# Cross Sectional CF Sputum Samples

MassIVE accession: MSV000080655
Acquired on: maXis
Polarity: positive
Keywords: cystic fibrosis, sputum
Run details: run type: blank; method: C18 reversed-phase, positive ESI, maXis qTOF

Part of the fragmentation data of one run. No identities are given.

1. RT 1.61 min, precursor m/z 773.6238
773.627 12
771.603 15
770.686 5
770.598 28
769.591 8
339.281 7
197.138 3
185.078 10
184.074 100
83.051 4

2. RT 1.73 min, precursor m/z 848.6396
844.620 9
792.587 10
790.571 23
782.545 13
735.527 11
587.539 11
416.870 10
299.242 9
184.073 100
175.134 11

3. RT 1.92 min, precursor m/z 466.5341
466.534 100
391.247 11
271.318 12
270.304 12
251.142 13
179.147 11
173.103 11
165.049 14
121.099 11
105.071 11

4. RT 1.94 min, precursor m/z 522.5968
522.596 100
345.889 9
339.174 9
270.312 8
258.152 7
249.180 9
239.175 7
191.130 10
184.074 15
86.095 8

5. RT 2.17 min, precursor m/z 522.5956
522.596 100
520.577 5
475.537 5
353.270 4
271.318 6
270.315 11
254.172 5
205.045 4
162.050 4
106.067 5

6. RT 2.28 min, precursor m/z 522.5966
522.596 100
519.666 3
518.041 4
469.311 3
406.396 3
376.140 3
271.322 3
270.320 5
243.006 3
177.088 3

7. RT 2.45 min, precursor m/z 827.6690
827.670 8
825.556 5
824.563 5
771.491 15
768.590 8
648.509 7
647.497 16
185.078 17
184.074 100
146.982 6

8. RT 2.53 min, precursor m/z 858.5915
858.603 27
799.520 15
798.516 16
742.573 16
684.490 14
387.286 15
305.979 16
283.020 20
185.075 18
184.073 100

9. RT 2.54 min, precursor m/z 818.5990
818.594 14
816.582 14
761.547 7
757.517 21
633.525 8
563.534 6
185.076 11
184.073 100
146.981 14
124.999 7

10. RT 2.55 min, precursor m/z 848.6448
846.607 16
794.591 14
791.569 17
789.562 17
786.552 11
780.548 12
771.490 11
262.186 13
184.073 100
125.002 15

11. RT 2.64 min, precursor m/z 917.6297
917.621 100
914.663 53
800.565 53
799.552 36
797.553 43
790.590 35
751.719 42
743.582 43
351.106 39
153.060 36

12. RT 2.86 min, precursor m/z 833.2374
831.580 29
830.574 39
648.498 29
647.499 52
429.087 27
361.272 24
355.067 68
300.057 22
299.059 26
184.073 100

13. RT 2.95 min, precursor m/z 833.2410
647.495 23
361.267 20
359.030 24
357.069 17
356.071 17
355.067 100
299.061 20
240.095 23
239.095 21
184.073 90

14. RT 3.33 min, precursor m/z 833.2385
429.088 25
357.069 31
356.069 24
355.068 84
299.062 43
281.053 22
240.097 19
239.095 25
225.041 25
184.072 100

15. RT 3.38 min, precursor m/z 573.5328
573.533 100
381.029 14
337.105 11
315.100 11
284.809 9
232.066 10
227.198 10
206.899 10
196.864 9
136.095 12

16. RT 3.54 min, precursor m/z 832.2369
830.567 27
503.149 21
503.100 28
373.079 30
356.065 46
355.067 100
301.057 22
299.059 22
239.095 36
184.070 55

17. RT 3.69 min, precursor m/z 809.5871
754.544 18
743.589 20
742.581 32
683.506 19
641.500 16
449.909 17
387.283 21
208.000 22
184.073 100
115.075 17

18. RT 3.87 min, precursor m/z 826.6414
824.549 24
709.520 34
437.207 36
381.151 35
325.094 30
307.082 53
285.097 23
284.102 26
184.073 100
166.095 25

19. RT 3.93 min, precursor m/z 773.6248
771.589 9
731.505 11
564.576 9
361.266 8
241.073 8
195.005 10
185.074 16
184.073 100
121.106 7
115.039 8
